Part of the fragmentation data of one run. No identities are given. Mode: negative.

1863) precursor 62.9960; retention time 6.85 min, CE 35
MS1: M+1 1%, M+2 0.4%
Trace (≤ 10 %): m/z 60.992
Dominant (> 70 %): m/z 62.996

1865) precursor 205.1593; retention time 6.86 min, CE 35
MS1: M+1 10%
Trace (≤ 10 %): m/z 56.995 59.984 61.987 72.969 123.901 125.899 166.054 189.128
Dominant (> 70 %): m/z 205.159

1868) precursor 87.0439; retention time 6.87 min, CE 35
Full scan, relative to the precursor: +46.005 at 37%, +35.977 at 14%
Trace (≤ 10 %): m/z 54.769 61.239 66.345 66.431 68.790 75.408 82.336
Dominant (> 70 %): m/z 87.044

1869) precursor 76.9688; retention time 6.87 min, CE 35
Trace (≤ 10 %): m/z 59.966 59.984
Dominant (> 70 %): m/z 76.969

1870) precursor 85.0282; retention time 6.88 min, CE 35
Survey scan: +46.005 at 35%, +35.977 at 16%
Trace (≤ 10 %): m/z 66.093 74.901
Dominant (> 70 %): m/z 85.028

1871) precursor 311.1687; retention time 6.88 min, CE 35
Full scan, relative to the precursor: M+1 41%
Trace (≤ 10 %): m/z 56.995 60.990 66.034 66.050 166.053 184.019 191.923 204.913 206.949 218.116 222.251 222.262 250.941 253.980 265.954
Minor (10–30 %): m/z 183.012 188.939
Dominant (> 70 %): m/z 311.169

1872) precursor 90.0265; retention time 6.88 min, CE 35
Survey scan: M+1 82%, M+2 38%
Trace (≤ 10 %): m/z 66.076 72.016 88.011
Dominant (> 70 %): m/z 90.027

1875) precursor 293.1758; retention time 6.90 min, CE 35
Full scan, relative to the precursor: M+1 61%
Trace (≤ 10 %): m/z 71.013 94.980 146.965 192.115 218.932
Minor (10–30 %): m/z 61.987 293.178
Major (30–70 %): m/z 220.147
Dominant (> 70 %): m/z 221.154 236.105

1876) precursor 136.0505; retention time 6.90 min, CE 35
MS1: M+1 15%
Minor (10–30 %): m/z 69.914 75.042 96.032
Major (30–70 %): m/z 61.987 65.013 65.997 67.029 92.024 118.040
Dominant (> 70 %): m/z 136.051

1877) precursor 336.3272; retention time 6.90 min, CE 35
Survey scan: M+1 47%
Trace (≤ 10 %): m/z 51.062 58.029 61.987 94.980 222.160 222.170 274.880
Dominant (> 70 %): m/z 336.328

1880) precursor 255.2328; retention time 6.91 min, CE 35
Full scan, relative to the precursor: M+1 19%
Trace (≤ 10 %): m/z 219.140
Dominant (> 70 %): m/z 255.233

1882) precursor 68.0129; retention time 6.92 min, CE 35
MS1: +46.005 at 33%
Trace (≤ 10 %): m/z 53.834 57.473 61.237 65.996 65.997
Major (30–70 %): m/z 50.002
Dominant (> 70 %): m/z 68.013

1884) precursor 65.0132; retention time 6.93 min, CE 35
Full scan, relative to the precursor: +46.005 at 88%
Trace (≤ 10 %): m/z 53.948
Dominant (> 70 %): m/z 65.013

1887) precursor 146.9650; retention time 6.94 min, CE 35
Dominant (> 70 %): m/z 61.987

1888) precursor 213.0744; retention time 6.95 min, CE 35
Trace (≤ 10 %): m/z 65.968 66.965 92.049 93.053 94.037 136.043 137.046 141.001 142.004 146.097 147.100 148.112 156.012 157.015
Minor (10–30 %): m/z 63.961 64.969 149.116
Dominant (> 70 %): m/z 213.078

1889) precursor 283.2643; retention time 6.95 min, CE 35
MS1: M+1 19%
Trace (≤ 10 %): m/z 149.108 159.092 171.092 195.077 207.113 265.120
Minor (10–30 %): m/z 189.103
Dominant (> 70 %): m/z 283.264

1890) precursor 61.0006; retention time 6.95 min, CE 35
Dominant (> 70 %): m/z 60.992

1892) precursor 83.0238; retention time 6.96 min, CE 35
Trace (≤ 10 %): m/z 65.013 68.000
Dominant (> 70 %): m/z 83.024

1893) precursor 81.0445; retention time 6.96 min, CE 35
Trace (≤ 10 %): m/z 64.018
Minor (10–30 %): m/z 65.013
Dominant (> 70 %): m/z 81.045

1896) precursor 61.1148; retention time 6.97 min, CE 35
Dominant (> 70 %): m/z 60.992

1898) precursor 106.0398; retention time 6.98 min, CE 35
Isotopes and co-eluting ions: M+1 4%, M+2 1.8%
Trace (≤ 10 %): m/z 59.995 62.023 67.949 79.029 103.919
Minor (10–30 %): m/z 64.018 65.013
Dominant (> 70 %): m/z 106.040

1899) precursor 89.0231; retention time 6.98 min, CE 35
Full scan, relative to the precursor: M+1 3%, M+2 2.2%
Trace (≤ 10 %): m/z 71.013 79.103 87.008
Dominant (> 70 %): m/z 89.023

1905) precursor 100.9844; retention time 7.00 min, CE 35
Minor (10–30 %): m/z 81.957
Major (30–70 %): m/z 57.033 58.029 60.992 89.995
Dominant (> 70 %): m/z 56.995 74.993

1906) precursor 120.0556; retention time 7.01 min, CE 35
Trace (≤ 10 %): m/z 57.912 60.994 61.987 65.013 65.956 65.997 79.029 80.056 103.919
Dominant (> 70 %): m/z 120.056

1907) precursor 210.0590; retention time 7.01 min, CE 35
Trace (≤ 10 %): m/z 61.987 92.049 183.067
Minor (10–30 %): m/z 63.961 64.969
Major (30–70 %): m/z 141.001 156.012
Dominant (> 70 %): m/z 210.059

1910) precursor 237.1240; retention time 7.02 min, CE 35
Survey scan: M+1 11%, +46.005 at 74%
Trace (≤ 10 %): m/z 58.982 88.894 94.980 110.060 150.129 157.012 193.134 210.078 220.101
Dominant (> 70 %): m/z 237.124

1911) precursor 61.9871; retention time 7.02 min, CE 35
Minor (10–30 %): m/z 61.995
Dominant (> 70 %): m/z 61.987

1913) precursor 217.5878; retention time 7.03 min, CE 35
Dominant (> 70 %): m/z 76.917 128.932 135.078 159.862 167.123

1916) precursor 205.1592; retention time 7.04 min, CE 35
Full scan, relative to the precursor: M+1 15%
Trace (≤ 10 %): m/z 56.995 59.984 61.987 72.968 79.956 123.901 125.899 166.054 189.128
Dominant (> 70 %): m/z 205.159

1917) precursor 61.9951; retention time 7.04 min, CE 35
Minor (10–30 %): m/z 61.995
Dominant (> 70 %): m/z 61.987

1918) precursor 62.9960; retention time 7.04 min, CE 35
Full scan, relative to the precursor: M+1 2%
Trace (≤ 10 %): m/z 60.992
Dominant (> 70 %): m/z 62.996

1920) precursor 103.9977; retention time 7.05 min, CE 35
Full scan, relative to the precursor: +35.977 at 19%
Minor (10–30 %): m/z 93.996 95.069
Dominant (> 70 %): m/z 60.008

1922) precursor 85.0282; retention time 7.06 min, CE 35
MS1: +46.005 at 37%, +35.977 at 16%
Trace (≤ 10 %): m/z 62.278 62.377 63.846 72.256 72.343 78.842
Dominant (> 70 %): m/z 85.028

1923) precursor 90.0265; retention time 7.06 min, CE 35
Trace (≤ 10 %): m/z 65.953 65.990 72.016 88.011
Dominant (> 70 %): m/z 90.027

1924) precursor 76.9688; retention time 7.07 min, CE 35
Trace (≤ 10 %): m/z 59.966 59.984
Dominant (> 70 %): m/z 76.969

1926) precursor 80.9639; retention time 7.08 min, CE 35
Trace (≤ 10 %): m/z 56.043 64.018 66.058
Minor (10–30 %): m/z 65.013
Dominant (> 70 %): m/z 80.964

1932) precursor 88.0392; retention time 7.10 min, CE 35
Minor (10–30 %): m/z 53.202 61.558 65.136 68.984 75.439 82.569
Dominant (> 70 %): m/z 88.039

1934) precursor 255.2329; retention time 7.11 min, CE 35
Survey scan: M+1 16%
Trace (≤ 10 %): m/z 219.134
Dominant (> 70 %): m/z 255.233

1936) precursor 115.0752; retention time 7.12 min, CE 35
Trace (≤ 10 %): m/z 68.986 73.040 75.087 97.028
Minor (10–30 %): m/z 59.013 71.013 71.049
Dominant (> 70 %): m/z 115.075

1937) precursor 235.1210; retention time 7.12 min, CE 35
Trace (≤ 10 %): m/z 94.980 134.865 190.099 207.139 216.103 217.086 217.110 220.097 220.147 221.093 221.105
Minor (10–30 %): m/z 218.095
Major (30–70 %): m/z 177.091
Dominant (> 70 %): m/z 235.121

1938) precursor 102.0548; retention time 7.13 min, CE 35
Trace (≤ 10 %): m/z 51.024 61.003 68.996 94.073
Dominant (> 70 %): m/z 61.987 73.028 102.055

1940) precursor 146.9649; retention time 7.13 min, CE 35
Dominant (> 70 %): m/z 61.987

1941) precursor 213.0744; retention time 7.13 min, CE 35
Trace (≤ 10 %): m/z 63.961 65.968 66.965 92.049 93.053 136.043 137.047 141.001 142.004 146.097 147.100 148.112 156.012 157.015
Minor (10–30 %): m/z 64.969 149.116
Dominant (> 70 %): m/z 213.078

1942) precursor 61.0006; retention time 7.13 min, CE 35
Dominant (> 70 %): m/z 60.992

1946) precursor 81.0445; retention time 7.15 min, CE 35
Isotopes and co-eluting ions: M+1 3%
Trace (≤ 10 %): m/z 56.973 64.018
Minor (10–30 %): m/z 65.013
Dominant (> 70 %): m/z 81.045

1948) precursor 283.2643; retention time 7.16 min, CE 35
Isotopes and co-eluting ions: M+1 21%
Trace (≤ 10 %): m/z 61.987 71.013 108.081 149.108 156.068 159.092 160.076 171.092 177.066 193.098 195.077 206.105 207.114 221.129 224.116 265.119
Minor (10–30 %): m/z 189.103
Dominant (> 70 %): m/z 283.264

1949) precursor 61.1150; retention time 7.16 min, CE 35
Dominant (> 70 %): m/z 60.992

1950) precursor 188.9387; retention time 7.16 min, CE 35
Trace (≤ 10 %): m/z 65.013 103.058 106.040 127.075 147.067 148.051 148.961 159.092 162.066 162.959
Minor (10–30 %): m/z 59.984
Dominant (> 70 %): m/z 56.995 188.939

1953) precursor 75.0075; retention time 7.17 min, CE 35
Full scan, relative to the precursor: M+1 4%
Trace (≤ 10 %): m/z 61.236 66.412 66.883 71.923
Minor (10–30 %): m/z 59.966
Dominant (> 70 %): m/z 75.008

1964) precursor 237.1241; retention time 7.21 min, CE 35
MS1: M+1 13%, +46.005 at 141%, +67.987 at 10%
Trace (≤ 10 %): m/z 93.931 106.040 130.040 152.002 157.012 193.134 210.078 220.030
Dominant (> 70 %): m/z 237.124

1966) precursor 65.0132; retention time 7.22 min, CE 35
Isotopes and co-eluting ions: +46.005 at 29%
Trace (≤ 10 %): m/z 64.006 64.969 64.979
Dominant (> 70 %): m/z 65.013

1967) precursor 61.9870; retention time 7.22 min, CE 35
Dominant (> 70 %): m/z 61.987

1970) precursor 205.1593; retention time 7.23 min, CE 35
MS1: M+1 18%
Trace (≤ 10 %): m/z 56.995 59.984 61.987 123.901 125.899 166.054 189.128
Dominant (> 70 %): m/z 205.159

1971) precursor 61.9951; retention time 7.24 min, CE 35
Minor (10–30 %): m/z 61.995
Dominant (> 70 %): m/z 61.987

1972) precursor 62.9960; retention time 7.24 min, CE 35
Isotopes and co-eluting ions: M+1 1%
Trace (≤ 10 %): m/z 60.992
Dominant (> 70 %): m/z 62.996

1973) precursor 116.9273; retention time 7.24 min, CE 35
Trace (≤ 10 %): m/z 52.034 71.049 73.028 76.990 89.910 90.009
Minor (10–30 %): m/z 99.925
Dominant (> 70 %): m/z 116.927

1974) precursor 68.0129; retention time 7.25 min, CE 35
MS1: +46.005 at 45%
Trace (≤ 10 %): m/z 63.380 65.997
Major (30–70 %): m/z 50.002
Dominant (> 70 %): m/z 68.013

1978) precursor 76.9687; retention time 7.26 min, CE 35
Trace (≤ 10 %): m/z 59.966 59.984
Dominant (> 70 %): m/z 76.969

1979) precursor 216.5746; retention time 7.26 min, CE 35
Major (30–70 %): m/z 75.080 103.002 111.895 146.824
Dominant (> 70 %): m/z 94.980 145.011

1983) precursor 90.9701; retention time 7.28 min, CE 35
Trace (≤ 10 %): m/z 52.965 59.966 64.018 65.013 65.959 75.961
Minor (10–30 %): m/z 50.002 74.990
Dominant (> 70 %): m/z 90.970

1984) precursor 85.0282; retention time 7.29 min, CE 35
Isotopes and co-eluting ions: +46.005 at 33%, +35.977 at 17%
Minor (10–30 %): m/z 75.023
Dominant (> 70 %): m/z 85.028

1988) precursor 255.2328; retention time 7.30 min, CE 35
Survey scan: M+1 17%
Trace (≤ 10 %): m/z 219.128
Dominant (> 70 %): m/z 255.233

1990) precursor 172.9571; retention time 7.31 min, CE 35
Trace (≤ 10 %): m/z 76.969 132.056 146.035
Minor (10–30 %): m/z 90.970
Major (30–70 %): m/z 172.957
Dominant (> 70 %): m/z 154.947

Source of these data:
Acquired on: Q Exactive
Run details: treatment: 13C7,15N-labelled homarine; method: HILIC negative mode DDA; dose: 90 nM; time: 6 hours; setting: Puget Sound seawater, 8 m depth, summer; material: marine particulate matter on filter; latitude and longitude as deposited: 48.15 N, 123.01 W
Data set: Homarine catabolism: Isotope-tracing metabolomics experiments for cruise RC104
